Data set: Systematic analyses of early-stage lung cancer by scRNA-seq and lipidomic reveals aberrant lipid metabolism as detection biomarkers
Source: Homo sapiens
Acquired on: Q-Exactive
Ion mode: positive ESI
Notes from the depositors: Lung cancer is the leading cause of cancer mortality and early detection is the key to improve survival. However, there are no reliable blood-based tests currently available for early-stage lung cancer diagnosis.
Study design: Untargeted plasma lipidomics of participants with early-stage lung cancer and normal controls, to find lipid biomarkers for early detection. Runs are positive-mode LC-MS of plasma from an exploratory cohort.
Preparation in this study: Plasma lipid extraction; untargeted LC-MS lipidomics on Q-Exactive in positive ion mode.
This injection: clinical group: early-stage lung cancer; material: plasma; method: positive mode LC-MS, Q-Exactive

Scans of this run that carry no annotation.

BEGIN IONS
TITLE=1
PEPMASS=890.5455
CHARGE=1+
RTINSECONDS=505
86.0972 192
91.9307 117
92.0603 27
125.0002 115
156.8041 26
160.1584 28
184.0737 999
185.0773 33
223.2569 29
559.5850 37
651.0012 30
657.4150 31
890.5381 139
END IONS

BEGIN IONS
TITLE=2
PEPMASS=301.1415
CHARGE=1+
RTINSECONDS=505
91.9283 15
91.9335 17
102.0917 27
106.0657 39
154.8217 18
165.9224 17
301.1419 999
END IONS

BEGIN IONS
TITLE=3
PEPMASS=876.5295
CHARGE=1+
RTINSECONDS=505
86.0971 173
91.9324 31
125.0003 90
184.0737 999
876.5320 154
END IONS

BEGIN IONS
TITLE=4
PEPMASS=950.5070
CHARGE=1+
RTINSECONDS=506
86.0972 294
89.8729 27
91.9320 41
125.0001 138
169.1932 30
184.0736 999
220.8593 30
392.2121 32
950.4963 150
END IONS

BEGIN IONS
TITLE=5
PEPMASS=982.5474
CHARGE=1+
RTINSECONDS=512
86.0971 231
91.9332 64
125.0002 126
184.0737 999
185.0768 26
982.5576 105
END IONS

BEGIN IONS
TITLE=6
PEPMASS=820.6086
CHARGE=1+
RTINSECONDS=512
66.0175 22
73.0544 22
86.0971 158
91.9308 247
125.0002 56
184.0738 999
650.9373 32
699.0422 33
756.5526 40
757.5578 31
802.5952 39
END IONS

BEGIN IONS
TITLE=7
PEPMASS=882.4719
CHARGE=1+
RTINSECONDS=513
86.0971 182
125.0002 116
184.0737 999
185.0776 66
320.1574 22
700.2996 25
882.4822 77
END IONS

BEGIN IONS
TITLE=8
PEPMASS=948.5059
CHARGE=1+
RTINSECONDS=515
86.0972 308
91.9302 26
98.9855 21
125.0004 118
184.0736 999
198.0892 25
948.5010 164
END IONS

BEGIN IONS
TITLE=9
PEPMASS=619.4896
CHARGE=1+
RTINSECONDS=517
59.0613 91
91.9305 240
164.9213 46
300.9588 48
311.2930 46
339.2512 639
340.2524 80
429.2203 55
619.4940 999
END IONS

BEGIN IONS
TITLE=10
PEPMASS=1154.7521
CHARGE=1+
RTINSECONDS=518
86.0971 37
91.9320 22
107.0495 20
152.0876 20
161.0957 27
163.1118 35
184.0736 125
203.1071 191
219.1741 65
259.1415 28
259.1695 999
260.1726 90
END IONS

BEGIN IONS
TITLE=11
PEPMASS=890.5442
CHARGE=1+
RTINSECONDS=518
86.0972 241
91.9299 23
125.0003 95
184.0737 999
890.5408 120
END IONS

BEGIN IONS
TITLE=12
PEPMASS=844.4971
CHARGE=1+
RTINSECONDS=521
86.0972 206
91.9286 152
91.9348 114
104.1074 32
112.1329 31
125.0009 68
184.0737 999
185.0780 41
270.2334 39
817.6621 47
844.5078 166
END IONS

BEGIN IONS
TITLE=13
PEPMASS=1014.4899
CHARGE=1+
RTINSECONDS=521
86.0973 274
87.8849 31
91.9309 240
96.0435 29
105.0156 35
125.0006 137
134.9327 32
184.0737 999
232.0640 36
284.0179 33
502.9753 37
531.9379 42
560.7322 43
615.5170 37
1014.4819 192
END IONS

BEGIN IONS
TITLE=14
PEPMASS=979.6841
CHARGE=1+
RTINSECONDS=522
86.0971 190
91.9286 195
91.9348 154
125.0007 135
184.0736 999
509.3246 555
510.3273 69
599.0603 40
631.4214 36
631.7770 38
640.7878 41
660.2149 45
686.9246 43
END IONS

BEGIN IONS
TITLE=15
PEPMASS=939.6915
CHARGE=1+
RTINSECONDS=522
86.0971 270
91.9288 36
125.0000 133
166.1052 30
184.0738 999
294.3540 37
327.2553 65
425.4426 36
469.3288 484
470.3317 47
493.3498 444
494.3485 46
509.2984 36
757.7535 36
END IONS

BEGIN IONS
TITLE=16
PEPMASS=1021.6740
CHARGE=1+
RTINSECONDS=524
80.9486 999
86.0971 146
91.9274 75
91.9335 246
124.9999 61
184.0736 546
309.1170 34
343.1642 34
393.8786 37
493.3503 393
551.3108 270
END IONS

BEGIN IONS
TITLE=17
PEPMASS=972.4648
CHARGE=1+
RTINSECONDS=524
86.0971 271
125.0000 179
184.0737 999
185.0773 74
812.7936 20
972.4583 171
END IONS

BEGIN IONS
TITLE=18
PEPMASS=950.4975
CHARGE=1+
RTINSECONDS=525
86.0971 246
91.9304 161
98.9849 33
125.0002 131
141.8429 22
184.0737 999
185.0782 26
343.7769 22
730.3888 21
734.5394 22
778.2732 21
792.1696 23
950.5052 175
END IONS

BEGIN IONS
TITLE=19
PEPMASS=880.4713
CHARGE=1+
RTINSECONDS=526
86.0971 173
91.9332 57
125.0001 105
184.0737 999
185.0772 21
880.4830 100
END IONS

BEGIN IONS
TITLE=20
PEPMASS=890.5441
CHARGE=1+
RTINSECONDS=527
86.0972 167
91.9276 71
91.9340 142
125.0004 95
127.1119 25
184.0737 999
185.0765 33
327.2533 131
385.3465 112
386.2785 21
421.1548 22
493.3530 23
543.7895 21
560.7093 20
630.1683 25
654.7845 20
890.5420 75
END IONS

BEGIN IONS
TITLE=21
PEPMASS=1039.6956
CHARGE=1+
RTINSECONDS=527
86.0970 241
91.9304 48
125.0001 161
127.1122 227
154.1789 29
163.0401 23
169.1503 27
173.9904 34
184.0736 999
327.2527 405
427.2089 30
569.3358 490
570.3398 42
609.1873 37
844.5173 36
END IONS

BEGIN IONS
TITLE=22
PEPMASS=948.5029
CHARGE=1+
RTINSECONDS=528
86.0971 215
91.9301 45
93.9115 22
110.9307 25
124.9999 135
127.1119 37
184.0738 999
319.1906 26
327.2537 124
333.2597 31
477.3778 203
654.4529 29
863.9938 34
912.5305 43
948.5076 187
END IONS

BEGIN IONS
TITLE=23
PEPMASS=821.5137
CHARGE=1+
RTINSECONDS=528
67.0552 25
81.0706 36
86.0972 265
91.9307 195
104.1081 38
124.9999 41
127.1121 33
130.8798 32
184.0737 999
185.0762 59
405.2758 36
END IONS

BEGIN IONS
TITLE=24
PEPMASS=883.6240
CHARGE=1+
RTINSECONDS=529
86.0971 192
91.9303 56
125.0004 113
184.0737 999
185.0774 56
301.1418 22
413.2667 281
414.2689 24
493.3517 204
END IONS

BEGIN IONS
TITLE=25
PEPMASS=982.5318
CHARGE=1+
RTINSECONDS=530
86.0973 239
91.9292 85
91.9355 28
125.0003 131
184.0738 999
185.0760 32
946.5524 25
END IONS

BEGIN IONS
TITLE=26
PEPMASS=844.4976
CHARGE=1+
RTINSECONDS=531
60.0816 26
82.9462 24
86.0972 163
91.9324 123
104.8883 23
125.0003 144
161.0249 22
184.0738 999
271.2181 27
797.2106 29
844.5060 58
END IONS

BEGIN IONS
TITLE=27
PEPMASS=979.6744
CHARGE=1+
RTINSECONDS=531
86.0974 261
91.9322 123
125.0004 193
184.0738 999
242.9414 31
325.6869 29
509.3263 443
944.5522 47
END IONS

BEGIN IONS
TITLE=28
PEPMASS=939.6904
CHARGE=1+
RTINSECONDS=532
86.0970 197
125.0003 129
127.1123 35
184.0737 801
185.0781 37
197.9468 29
327.2537 186
349.2352 42
469.3300 999
470.3320 163
493.3502 880
494.3527 105
END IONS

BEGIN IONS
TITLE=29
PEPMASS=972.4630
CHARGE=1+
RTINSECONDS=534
86.0970 273
91.9293 76
91.9345 34
125.0002 161
184.0735 999
185.0775 40
452.0364 23
636.8801 23
972.4645 126
END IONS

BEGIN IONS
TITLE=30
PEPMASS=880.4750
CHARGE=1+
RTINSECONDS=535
86.0971 195
91.9290 26
91.9344 20
125.0002 99
184.0737 999
185.0775 25
880.4880 101
END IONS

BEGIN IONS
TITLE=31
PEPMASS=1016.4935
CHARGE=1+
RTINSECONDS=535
71.0738 24
73.0260 22
86.0972 315
91.9302 41
125.0003 125
184.0736 999
185.0774 34
198.0891 42
205.2458 23
1016.4875 287
END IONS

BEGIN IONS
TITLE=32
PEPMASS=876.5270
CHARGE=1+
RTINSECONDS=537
86.0973 288
91.9315 161
125.0013 54
125.0476 49
184.0735 999
197.1365 38
340.0874 41
427.4189 40
458.9257 44
588.7360 49
737.4727 48
876.5261 61
END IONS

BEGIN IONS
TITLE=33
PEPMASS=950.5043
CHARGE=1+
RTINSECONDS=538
86.0972 283
91.9309 133
104.1080 27
125.0002 133
165.8455 23
184.0737 999
198.0891 39
586.9267 26
797.6797 26
914.5225 36
950.5032 119
END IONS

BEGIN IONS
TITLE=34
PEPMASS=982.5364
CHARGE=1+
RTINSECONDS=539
86.0972 269
91.9306 64
104.1077 23
125.0001 132
184.0737 999
185.0775 50
198.0891 28
946.5416 22
982.5400 99
END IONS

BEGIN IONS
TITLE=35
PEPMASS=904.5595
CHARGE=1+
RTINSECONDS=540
71.0739 23
86.0970 243
91.9316 50
102.0748 25
125.0005 109
132.9220 25
184.0736 999
185.0781 39
266.8276 23
491.3887 24
553.0304 24
577.4709 25
585.3125 22
679.4558 25
904.5587 108
END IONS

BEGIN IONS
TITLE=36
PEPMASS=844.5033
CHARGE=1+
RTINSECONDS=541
60.0816 27
71.0740 22
72.9917 22
74.8964 24
86.0971 222
91.9328 64
125.0001 145
184.0736 999
302.7493 25
421.3363 33
488.7408 29
595.5385 31
844.4978 64
END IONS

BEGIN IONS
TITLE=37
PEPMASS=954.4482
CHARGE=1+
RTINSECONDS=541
71.0738 21
86.0971 278
91.9298 33
125.0003 128
178.1196 24
184.0736 999
185.0774 39
330.2370 24
429.1777 23
605.6251 27
776.7178 24
954.4603 191
END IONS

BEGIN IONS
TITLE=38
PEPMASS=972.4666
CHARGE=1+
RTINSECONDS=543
86.0971 237
91.9327 93
104.1076 22
125.0003 125
184.0737 999
972.4590 103
END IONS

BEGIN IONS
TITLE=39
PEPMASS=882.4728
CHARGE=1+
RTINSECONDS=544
86.0972 204
91.9323 33
125.0001 115
184.0737 999
185.0771 40
882.4810 82
END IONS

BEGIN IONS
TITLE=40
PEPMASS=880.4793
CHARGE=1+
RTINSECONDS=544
86.0971 189
91.9317 101
125.0002 102
184.0736 999
185.0771 47
880.4738 100
END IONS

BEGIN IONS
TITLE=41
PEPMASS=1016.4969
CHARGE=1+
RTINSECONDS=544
86.0971 258
91.9323 72
112.0652 21
125.0001 135
184.0737 999
185.0777 34
463.4753 28
579.6561 22
688.1707 20
692.9703 21
1016.4964 253
END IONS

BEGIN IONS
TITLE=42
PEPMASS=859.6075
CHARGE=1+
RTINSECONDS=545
83.0325 37
86.0970 310
91.9331 212
125.0002 60
184.0738 999
185.0797 45
334.2438 47
413.2700 350
469.3300 445
622.3170 53
END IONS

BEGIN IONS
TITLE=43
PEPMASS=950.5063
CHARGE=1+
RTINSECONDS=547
71.0738 20
86.0972 216
91.9295 41
91.9345 35
125.0007 137
184.0737 999
185.0770 43
198.0888 22
359.3759 21
765.5062 22
913.5380 34
914.5270 41
950.5029 147
END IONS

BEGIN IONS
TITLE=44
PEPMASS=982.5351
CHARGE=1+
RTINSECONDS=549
71.0739 25
86.0972 188
91.9321 83
125.0000 143
184.0737 999
185.0780 41
198.0890 22
946.5428 23
982.5314 96
END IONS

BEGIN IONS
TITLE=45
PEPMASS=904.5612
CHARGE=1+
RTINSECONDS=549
82.0133 24
86.0972 199
91.9305 237
124.9998 55
146.9818 28
184.0738 999
292.2072 21
611.4689 30
612.4730 31
634.9625 28
904.5729 45
END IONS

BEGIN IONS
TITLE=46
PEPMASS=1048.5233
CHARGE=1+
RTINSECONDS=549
86.0972 254
91.9299 67
98.9847 27
104.1076 24
125.0003 142
184.0737 999
185.0767 25
368.0919 22
1048.5245 179
END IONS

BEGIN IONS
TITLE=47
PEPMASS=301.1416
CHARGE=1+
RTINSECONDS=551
63.9309 12
65.0436 11
91.9313 30
102.0918 19
106.0657 65
298.8596 13
301.1418 999
END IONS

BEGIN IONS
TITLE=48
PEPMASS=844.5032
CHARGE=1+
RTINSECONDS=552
60.0817 28
77.9689 21
86.0972 242
91.9299 76
125.0002 100
147.9829 24
184.0736 999
482.8529 27
844.4951 132
END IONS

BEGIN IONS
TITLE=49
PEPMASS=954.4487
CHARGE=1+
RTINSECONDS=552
86.0970 337
91.9328 27
125.0001 111
163.1002 20
184.0736 999
185.0768 73
222.8625 22
294.2821 20
343.9601 21
544.7621 20
545.7814 22
612.8399 23
918.4755 27
954.4508 198
END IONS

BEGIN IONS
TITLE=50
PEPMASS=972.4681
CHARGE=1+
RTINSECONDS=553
86.0971 241
91.9289 93
91.9352 40
125.0003 146
152.1622 20
153.0916 24
184.0735 999
185.0768 21
496.2356 25
539.9380 22
606.8944 22
972.4626 131
END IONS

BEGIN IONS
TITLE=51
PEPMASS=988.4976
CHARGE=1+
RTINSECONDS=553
81.0587 23
86.0972 242
91.9301 100
125.0005 128
184.0736 999
185.0763 48
249.7246 23
696.5304 24
756.4869 24
988.4966 177
END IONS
